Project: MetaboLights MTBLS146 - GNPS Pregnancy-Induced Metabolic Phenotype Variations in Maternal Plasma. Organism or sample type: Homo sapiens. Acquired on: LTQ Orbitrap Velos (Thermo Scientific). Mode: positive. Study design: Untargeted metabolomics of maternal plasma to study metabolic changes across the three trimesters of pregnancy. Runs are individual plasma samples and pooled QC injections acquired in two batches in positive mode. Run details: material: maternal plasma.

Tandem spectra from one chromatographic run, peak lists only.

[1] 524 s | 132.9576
86.1170;22
87.0535;22
88.0861;10
88.9801;100
90.0768;6
91.1116;3
97.0500;3
101.0306;71
105.0927;20
115.0970;6
119.0397;3

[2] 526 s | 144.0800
84.0665;34
85.0895;6
88.1096;9
99.0276;31
100.1028;4
100.9958;14
102.0789;12
112.0469;72
113.1214;6
115.0325;4
116.1590;25
117.1285;24
126.0662;38
127.0267;100

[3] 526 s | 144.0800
95.0866;3
99.1341;39
100.0303;8
101.0943;13
102.1276;8
103.0455;13
111.1218;17
112.0962;100
114.1192;5
115.1029;6
116.1523;48
117.1573;78
126.0395;86
127.0553;79

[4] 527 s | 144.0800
85.0772;2
88.0253;4
96.1193;2
98.1333;24
100.1208;4
101.1327;17
109.0735;3
111.0608;2
112.0736;29
115.9940;13
117.0398;51
126.0885;12
127.0466;100

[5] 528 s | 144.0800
71.0102;6
88.0871;3
98.1307;15
99.0280;28
100.9546;5
102.0964;3
111.1120;5
112.0792;25
113.1380;2
116.1511;11
117.1598;28
127.0668;100
128.9738;3

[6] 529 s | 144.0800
98.1215;15
99.0947;20
99.9233;5
101.0606;7
102.0708;3
111.0751;4
112.1207;30
113.0967;9
118.0978;3
126.1403;15
127.1146;100

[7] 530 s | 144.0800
70.0347;2
88.1260;4
99.1236;28
100.0918;3
101.0489;8
109.1097;2
112.0852;38
116.1423;14
126.0415;9
127.0435;100

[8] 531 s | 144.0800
85.0394;5
99.0404;25
101.8741;7
116.1130;8
126.0456;19
127.1394;100

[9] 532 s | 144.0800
73.9218;2
98.1121;16
99.1333;36
111.1421;3
114.9871;4
117.1567;23
127.0198;100

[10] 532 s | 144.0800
85.0644;5
98.0302;14
99.0426;22
100.9725;6
112.0567;27
115.9939;5
117.1301;23
126.1161;5
127.0586;100
128.1387;8

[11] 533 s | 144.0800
96.1290;3
98.0769;20
99.0239;24
101.0939;4
112.0273;29
117.1192;22
126.9494;100

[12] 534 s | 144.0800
85.0618;4
98.0817;15
99.1229;25
101.0869;4
102.1372;5
103.0943;5
112.0977;37
116.1284;12
117.1273;19
126.1456;8
127.0189;100
127.8905;3

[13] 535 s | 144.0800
85.0656;5
98.1185;17
99.0299;28
101.0415;4
111.0365;4
112.1067;27
126.1186;10
127.0026;100

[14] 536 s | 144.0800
84.1005;15
99.0461;37
100.0981;6
101.0706;3
108.9415;2
111.1228;5
112.0623;34
116.1451;11
117.0775;11
118.1469;9
126.0905;8
127.1195;100

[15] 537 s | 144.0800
85.1065;6
98.0914;22
99.1216;32
101.0553;4
109.0895;3
116.1522;7
117.1224;8
127.0452;100

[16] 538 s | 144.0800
85.0593;4
99.0926;37
101.0806;4
111.0833;4
112.0993;16
115.0805;2
116.1406;5
127.0776;100

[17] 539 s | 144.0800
85.0637;8
100.1382;5
101.0490;9
102.1352;5
109.1036;4
111.1137;3
117.1480;14
126.1081;13
127.0638;100

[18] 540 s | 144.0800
85.1067;5
89.1012;3
99.0554;33
117.0750;7
127.0905;100

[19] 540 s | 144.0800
84.1041;9
85.1007;3
99.0987;31
101.0506;3
102.1411;5
109.0835;3
112.1091;21
116.1451;5
117.1294;3
126.0806;10
127.0685;100

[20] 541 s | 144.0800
85.1204;5
99.1333;27
101.1380;4
102.1138;4
109.0864;3
112.1396;29
126.0939;7
127.1141;100

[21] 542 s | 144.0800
85.0728;3
98.0847;16
99.0649;30
101.1083;3
102.1140;4
112.1025;24
117.1419;3
127.0611;100

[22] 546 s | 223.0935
149.0235;12
163.0316;16
165.1100;30
167.0524;7
177.0606;14
178.2190;20
179.0504;12
181.1855;7
190.9564;86
193.0963;9
195.0133;13
204.0540;13
205.0185;100
209.0033;15

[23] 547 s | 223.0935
149.0721;9
151.0041;7
163.1079;16
167.0817;7
177.0728;17
178.1241;18
179.1116;17
187.1456;6
190.9237;84
193.0221;8
195.0798;11
204.0272;15
204.9958;100
208.9485;9

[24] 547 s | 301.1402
171.0386;11
200.9972;6
223.1759;3
229.0331;3
241.1032;4
245.1107;100
255.1227;8
256.1316;5
257.0730;22
265.2334;3
269.1375;8
282.2276;3
283.1808;18
284.2728;5

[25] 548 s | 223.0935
149.0634;9
163.0502;12
165.1622;22
166.0485;7
167.0482;6
177.2076;13
178.1342;11
179.1521;13
190.9842;92
192.9732;10
195.0735;16
204.1951;16
205.0175;100
208.9445;7

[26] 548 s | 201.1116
101.0715;3
111.0535;25
129.0553;91
147.1018;5
155.0230;7
157.1357;3
165.0799;3
169.0267;9
171.0688;3
173.0610;6
183.0537;100
184.1015;5
185.9969;3

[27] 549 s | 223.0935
148.9855;12
151.0893;9
163.1571;13
165.2018;30
166.1386;8
177.0366;18
178.0925;27
179.0934;16
190.9642;95
193.0510;10
195.1472;15
204.0607;15
205.0438;100
208.8036;14

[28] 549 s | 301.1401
170.9655;8
185.0005;3
200.9974;5
223.1022;3
229.0544;3
241.0912;3
245.0861;100
255.0834;10
256.1341;5
257.0725;23
258.1592;3
269.1109;8
283.1656;16
284.2575;4

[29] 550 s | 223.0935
149.0018;12
151.0771;6
163.0980;15
165.1126;24
167.1256;9
177.0942;15
178.0806;18
179.1051;16
190.9647;100
193.0233;8
195.1129;11
204.1580;17
205.0134;93
209.0734;9

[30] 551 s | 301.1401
171.0498;10
200.9814;8
241.2096;3
245.1624;100
255.1130;9
256.1548;6
257.1179;25
258.1414;3
265.2324;3
269.1022;9
273.2078;4
282.1723;3
283.2026;17
284.2762;4

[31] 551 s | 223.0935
149.0828;9
163.1505;12
166.1594;5
167.1473;5
177.1318;14
178.1759;13
179.1098;8
181.1822;5
187.0023;5
190.9805;100
193.1446;8
195.1278;10
204.9176;99
208.9408;8

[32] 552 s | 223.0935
149.0524;12
151.0508;9
163.1143;11
165.1332;28
167.0950;7
177.0967;21
178.2250;15
179.1483;14
190.9663;97
193.0136;9
195.0846;13
204.0868;17
205.0135;100
208.9725;16

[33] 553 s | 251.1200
190.9904;5
205.0145;8
207.0997;6
209.0040;5
219.0790;22
222.9883;100
233.0868;13
237.1465;2

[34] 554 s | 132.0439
74.0848;4
86.9924;7
88.0157;34
88.9635;100
99.9984;20
101.0260;2
102.1293;8
104.1358;22
105.0985;9

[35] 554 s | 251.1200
191.1068;5
205.0577;7
207.0758;4
209.1411;3
218.9823;21
223.0065;100
233.0955;13
237.0701;3

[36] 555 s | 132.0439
87.0381;7
89.0152;100
100.0159;16
101.1069;4
102.0886;7
104.1063;11
114.0703;10

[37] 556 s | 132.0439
86.0806;100
86.9751;5
88.1082;12
88.9758;51
90.0432;5
100.0061;6
102.1310;3
104.1244;4
105.1147;4
114.1146;2

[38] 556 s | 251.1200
191.0189;5
205.0156;8
206.2176;3
207.1212;5
208.9927;3
219.0105;19
223.0058;100
233.0912;13

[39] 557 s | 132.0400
86.0985;98
87.0272;6
88.1158;11
88.9690;100
90.0925;5
100.0654;10
104.0775;6
105.0784;8
114.1097;3

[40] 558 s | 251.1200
178.8694;2
190.9586;5
204.9797;9
207.0560;6
209.0390;4
218.9781;18
223.0278;100
233.0912;13

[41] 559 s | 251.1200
147.0281;3
179.0421;2
191.0227;4
204.9838;12
207.0220;6
209.0132;5
219.0143;18
223.0096;100
233.1240;14
237.0432;3

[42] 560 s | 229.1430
111.1125;7
129.1011;39
141.1773;5
147.0983;43
183.0712;4
185.0476;3
186.1212;2
193.1336;11
197.0118;15
199.0516;3
201.0372;5
211.1435;100

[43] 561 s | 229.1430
111.1133;8
129.1002;39
141.1142;5
147.0966;46
183.0616;3
185.0796;4
193.1616;13
197.0374;16
199.0478;3
201.0055;7
211.1796;100
211.8492;3

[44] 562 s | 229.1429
111.1159;7
129.1012;36
141.1385;4
147.0995;44
183.0335;4
185.0563;5
186.1240;2
193.1205;13
197.0165;18
199.0016;3
201.0444;8
211.1519;100
211.9217;2

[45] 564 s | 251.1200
190.9310;5
205.0032;10
207.0255;6
209.0761;4
219.0081;18
223.0035;100
233.1260;12
237.0239;3

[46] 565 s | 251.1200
191.0399;4
205.0027;9
207.0012;7
209.0017;3
218.9966;19
223.0475;100
233.0746;10
237.0833;2

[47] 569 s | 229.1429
111.0736;7
129.1020;38
141.1296;4
147.0723;43
173.1318;2
183.0483;4
185.0455;2
193.1045;10
197.0917;10
199.1219;3
201.1667;3
211.1263;100

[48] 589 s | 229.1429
111.0645;6
129.1006;35
141.0898;6
147.0574;41
181.0711;3
183.1463;4
185.1476;4
187.0840;2
193.1060;12
197.0100;8
199.1573;2
201.0579;3
211.1165;100

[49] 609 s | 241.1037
180.1277;18
181.1337;38
185.1295;12
194.1404;11
195.1471;25
197.1234;19
205.2024;16
208.1953;14
209.1356;100
211.1444;14
213.0787;34
222.1513;17
223.1529;95
226.1987;16

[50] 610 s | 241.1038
179.0776;33
180.1002;94
181.1145;56
185.0909;8
193.0789;9
194.1085;60
195.0868;41
197.0701;37
205.1481;13
209.1492;70
213.0661;26
222.1302;100
223.1298;91
226.1899;9

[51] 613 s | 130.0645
74.0812;36
84.0677;100
85.1047;7
86.0039;10
86.9828;28
97.1002;3
99.1264;5
100.0311;4
101.1158;3
103.1102;7

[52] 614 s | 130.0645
74.0726;29
84.0893;100
85.1174;7
86.1018;9
88.0529;12
99.0558;5
100.1146;3
102.1309;22
103.1335;5
112.0944;23
113.1461;9

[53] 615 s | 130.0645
74.0293;31
84.0923;100
85.0763;7
86.0510;9
87.0291;16
98.1107;9
99.0910;8
101.0993;3
102.0903;34
103.0912;6
112.1119;17

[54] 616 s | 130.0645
58.0255;3
74.0398;25
84.0570;100
84.9657;6
86.0837;10
87.0170;23
88.0836;12
98.0577;10
99.0460;7
101.0681;4
102.1151;23
103.0495;7
111.1508;3
114.0609;2

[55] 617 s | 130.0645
57.0450;4
60.0621;3
70.9343;4
72.0877;5
85.0847;26
86.0910;27
86.9895;73
88.0799;43
99.1154;22
102.1208;100
103.0405;22
112.1536;56
113.1386;23
117.1417;6

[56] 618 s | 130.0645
84.1101;100
86.0062;12
87.0796;17
98.1008;10
101.0755;4
102.1051;30
103.0982;9
112.1271;20

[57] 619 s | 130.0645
70.0886;4
84.0967;100
85.0956;6
86.0342;9
87.0506;20
88.0493;17
98.0913;7
99.0863;5
100.1204;3
102.0851;23
103.0094;4

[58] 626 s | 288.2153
85.0455;41
127.1354;18
144.1268;3
229.1793;100
229.8045;2

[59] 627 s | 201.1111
101.0960;4
111.0765;24
129.0327;80
145.0957;4
147.1158;7
157.0722;2
159.1571;5
165.1226;2
169.0353;6
171.0863;3
173.0752;8
174.1388;3
183.0909;100
183.9730;3

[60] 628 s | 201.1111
111.0721;29
129.0844;82
145.1196;4
147.1061;7
153.1636;2
155.1872;4
159.1904;2
169.0870;8
171.0480;3
173.0469;6
174.1079;3
183.1415;100
184.1758;3
